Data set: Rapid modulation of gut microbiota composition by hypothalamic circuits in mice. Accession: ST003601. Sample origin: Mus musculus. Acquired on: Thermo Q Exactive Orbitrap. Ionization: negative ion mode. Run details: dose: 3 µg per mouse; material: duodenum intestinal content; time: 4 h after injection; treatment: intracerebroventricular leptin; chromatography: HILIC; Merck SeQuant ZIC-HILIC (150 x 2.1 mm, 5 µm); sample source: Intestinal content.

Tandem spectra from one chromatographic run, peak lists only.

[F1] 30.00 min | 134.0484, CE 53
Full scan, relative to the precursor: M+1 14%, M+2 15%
    (65.0148 20)
    (91.9901 38)
    (107.0379 34)
    (109.9972 24)
    (134.0488 100)

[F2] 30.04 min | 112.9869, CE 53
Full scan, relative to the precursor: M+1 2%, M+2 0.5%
    (68.9959 100)
    (112.9871 4)

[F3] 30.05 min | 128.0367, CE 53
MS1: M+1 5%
    (89.9116 10)
    (91.9919 25)
    (128.0369 100)

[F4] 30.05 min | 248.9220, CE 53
    (67.0447 30)
    (91.9901 50)
    (99.9267 100)
    (103.0262 36)
    (147.0194 35)
    (148.9068 30)
    (161.0042 34)
    (204.8807 31)

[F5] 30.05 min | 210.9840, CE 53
    (56.9245 37)
    (59.0425 46)
    (68.9959 46)
    (79.1061 36)
    (80.0308 41)
    (89.0935 47)
    (91.9903 100)
    (113.1094 41)
    (130.0381 52)

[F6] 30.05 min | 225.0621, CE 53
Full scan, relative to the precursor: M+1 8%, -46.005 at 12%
    (56.8889 80)
    (68.9464 84)
    (73.0897 86)
    (73.7277 82)
    (82.5884 74)
    (90.8280 92)
    (92.3360 100)

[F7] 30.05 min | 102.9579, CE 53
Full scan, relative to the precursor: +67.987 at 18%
    (55.9396 35)
    (59.0140 31)
    (61.9887 100)
    (62.8334 31)
    (71.8538 33)

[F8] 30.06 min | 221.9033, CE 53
    (64.6253 29)
    (91.9912 100)
    (137.3894 34)
    (155.3192 33)
    (182.5425 37)
    (182.8963 36)
    (186.0651 33)

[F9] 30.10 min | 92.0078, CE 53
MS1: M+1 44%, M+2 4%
    (82.1226 83)
    (86.6126 100)

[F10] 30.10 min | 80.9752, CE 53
    (57.6540 100)

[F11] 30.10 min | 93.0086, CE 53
    (64.0069 37)
    (65.0147 71)
    (93.0106 100)

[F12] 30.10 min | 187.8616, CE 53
    (61.9884 100)
    (71.8779 10)
    (141.8693 48)
    (159.8807 34)
    (173.1365 10)
    (173.8428 14)

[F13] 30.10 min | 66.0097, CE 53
    (55.8075 2)
    (58.7735 2)
    (66.0098 100)

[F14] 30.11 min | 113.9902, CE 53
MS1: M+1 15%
    (53.0408 23)
    (57.0175 28)
    (68.9959 100)
    (69.9992 86)
    (74.8985 35)

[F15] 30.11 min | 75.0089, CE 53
    (50.3412 29)
    (53.4497 35)
    (75.0092 100)

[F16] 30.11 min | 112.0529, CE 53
    (68.9958 51)
    (85.0043 37)
    (92.9038 33)
    (112.0534 100)

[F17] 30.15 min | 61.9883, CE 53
    (61.9884 100)

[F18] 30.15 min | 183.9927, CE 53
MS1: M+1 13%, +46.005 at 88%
    (60.0414 3)
    (68.9959 100)
    (69.9992 51)
    (90.9519 3)
    (91.9891 5)
    (112.9872 11)
    (113.9902 18)

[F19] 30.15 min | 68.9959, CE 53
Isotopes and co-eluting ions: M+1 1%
    (63.4509 81)
    (67.0206 100)

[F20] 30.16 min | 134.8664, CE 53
    (65.0146 25)
    (66.0100 14)
    (91.9925 19)
    (92.0264 54)
    (133.0836 12)
    (134.8669 100)

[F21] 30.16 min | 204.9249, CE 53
    (61.9883 100)
    (63.0240 7)
    (91.9924 18)
    (115.8775 9)

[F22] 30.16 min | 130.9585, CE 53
    (67.0342 47)
    (86.9409 68)
    (88.9066 53)
    (91.9895 100)
    (121.9859 51)

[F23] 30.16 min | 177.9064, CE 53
    (61.9882 100)
    (69.9109 14)
    (91.9922 17)
    (135.9711 19)

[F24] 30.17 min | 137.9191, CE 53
    (61.9884 100)
    (65.9988 19)
    (91.9903 28)
    (104.0593 20)

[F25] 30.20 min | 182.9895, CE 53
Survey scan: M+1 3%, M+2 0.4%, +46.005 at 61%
    (68.9958 100)
    (112.9871 27)

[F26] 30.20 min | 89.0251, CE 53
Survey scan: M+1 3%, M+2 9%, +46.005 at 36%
    (52.1748 6)
    (53.3179 5)
    (56.7938 6)
    (61.8964 6)
    (85.6308 6)
    (89.0252 100)

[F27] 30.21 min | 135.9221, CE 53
    (61.9884 100)
    (65.9595 6)
    (66.0410 6)
    (91.9910 11)

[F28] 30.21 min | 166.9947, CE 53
    (59.9049 12)
    (68.9958 100)
    (91.9924 26)
    (148.9348 14)

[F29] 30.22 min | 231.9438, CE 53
    (51.0274 6)
    (59.0457 8)
    (61.9883 100)
    (99.9269 14)
    (122.9096 10)
    (127.8568 8)

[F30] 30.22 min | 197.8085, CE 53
    (51.0220 32)
    (61.9883 100)
    (91.9928 40)
    (101.0600 33)
    (105.8749 36)
    (115.0385 42)
    (162.8407 50)

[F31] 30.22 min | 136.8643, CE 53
    (65.9989 47)
    (93.0358 31)
    (100.0781 33)
    (107.1300 30)
    (136.8646 100)

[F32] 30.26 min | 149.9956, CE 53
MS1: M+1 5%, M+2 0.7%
    (53.9691 17)
    (106.0060 45)
    (113.0865 17)
    (149.9955 100)

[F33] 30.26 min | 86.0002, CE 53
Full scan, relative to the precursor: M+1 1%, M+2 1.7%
    (55.5939 5)
    (70.2565 6)
    (86.0000 100)

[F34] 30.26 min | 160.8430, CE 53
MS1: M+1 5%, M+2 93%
    (56.2149 11)
    (57.9330 12)
    (59.7293 10)
    (90.2043 13)
    (94.8147 13)
    (105.6116 14)
    (113.6706 14)
    (160.8435 100)

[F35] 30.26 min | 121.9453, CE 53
    (51.4802 2)
    (60.4763 2)
    (61.9884 100)
    (79.8756 3)
    (104.5950 3)
    (105.7434 3)

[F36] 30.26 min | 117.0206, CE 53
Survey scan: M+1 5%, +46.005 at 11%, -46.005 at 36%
    (73.0298 100)
    (99.9274 31)
    (117.0207 19)

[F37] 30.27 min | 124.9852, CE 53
    (56.8682 5)
    (61.9883 100)
    (96.9612 16)

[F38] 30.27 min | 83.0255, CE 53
    (55.9907 8)
    (75.4938 8)
    (83.0256 100)

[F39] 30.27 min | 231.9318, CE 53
    (59.6447 8)
    (61.9883 100)
    (69.4690 8)
    (89.4838 10)
    (99.9269 21)
    (114.2652 9)

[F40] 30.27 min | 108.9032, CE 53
    (75.3472 40)
    (77.3189 36)
    (78.8240 39)
    (91.9923 100)
    (99.4536 42)

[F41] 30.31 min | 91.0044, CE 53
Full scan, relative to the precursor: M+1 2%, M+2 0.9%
    (53.3591 81)
    (71.1545 99)
    (71.5612 100)

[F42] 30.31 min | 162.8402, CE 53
    (61.9883 100)
    (79.9430 4)
    (94.0945 4)
    (162.8410 20)

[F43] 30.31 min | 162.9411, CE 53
    (60.8007 3)
    (61.9884 100)
    (65.1296 3)
    (73.5012 3)
    (89.8475 3)
    (91.9917 4)
    (92.7229 3)
    (96.3496 4)
    (96.3995 4)

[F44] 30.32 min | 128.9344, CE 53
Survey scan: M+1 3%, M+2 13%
    (55.0365 11)
    (58.8634 12)
    (63.1741 11)
    (84.9436 100)

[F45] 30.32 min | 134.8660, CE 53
    (55.9305 8)
    (65.0143 16)
    (66.0099 9)
    (67.0643 8)
    (92.0262 54)
    (99.9268 21)
    (104.9129 11)
    (134.8669 100)

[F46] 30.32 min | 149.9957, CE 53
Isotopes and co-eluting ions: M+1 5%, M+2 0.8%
    (57.0746 82)
    (77.9542 81)
    (91.9906 100)
    (111.8745 90)
    (114.0529 90)

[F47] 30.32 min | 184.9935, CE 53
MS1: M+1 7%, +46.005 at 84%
    (50.1307 14)
    (50.3808 15)
    (62.3605 17)
    (68.9958 100)
    (74.9750 17)
    (143.3662 17)

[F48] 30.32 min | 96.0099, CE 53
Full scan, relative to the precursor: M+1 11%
    (50.0035 52)
    (59.9744 14)
    (68.0142 100)
    (91.9894 27)
    (96.0100 40)

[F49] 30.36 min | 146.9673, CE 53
    (61.9884 100)

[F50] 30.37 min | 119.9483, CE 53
    (61.9884 100)
    (91.9906 3)

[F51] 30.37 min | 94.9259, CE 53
    (60.9009 38)
    (63.9829 38)
    (91.9917 65)
    (94.9259 100)

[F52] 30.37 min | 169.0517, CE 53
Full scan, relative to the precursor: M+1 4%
    (58.6886 31)
    (61.5144 51)
    (71.9361 35)
    (83.0144 100)
    (91.9900 68)
    (94.4539 38)
    (101.6822 42)

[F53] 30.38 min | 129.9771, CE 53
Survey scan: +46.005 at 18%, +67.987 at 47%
    (61.9884 100)
    (91.9896 27)
    (99.8686 11)
    (122.0649 13)

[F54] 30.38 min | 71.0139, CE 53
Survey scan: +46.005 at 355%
    (52.7053 14)
    (68.3080 17)
    (71.0140 100)

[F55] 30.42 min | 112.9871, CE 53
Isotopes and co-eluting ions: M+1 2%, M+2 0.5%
    (68.9959 100)
    (112.9871 3)

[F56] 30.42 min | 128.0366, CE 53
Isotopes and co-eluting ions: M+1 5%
    (54.1776 9)
    (89.4504 10)
    (90.1443 9)
    (94.0293 11)
    (105.4165 11)
    (108.2266 12)
    (112.4278 9)
    (116.3379 10)
    (128.0369 100)

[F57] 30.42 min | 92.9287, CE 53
    (56.0107 26)
    (64.8926 26)
    (65.0146 61)
    (65.9990 28)
    (92.9290 100)

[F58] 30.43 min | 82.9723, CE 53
    (51.2502 100)

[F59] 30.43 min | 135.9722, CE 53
    (61.9883 100)
    (87.0299 6)
    (88.9430 6)
    (130.1593 7)
    (135.9724 26)

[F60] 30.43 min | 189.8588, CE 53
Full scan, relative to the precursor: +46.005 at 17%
    (56.9386 17)
    (61.9883 100)
    (97.0226 25)
    (108.8706 20)
    (132.1214 21)
    (143.8667 42)
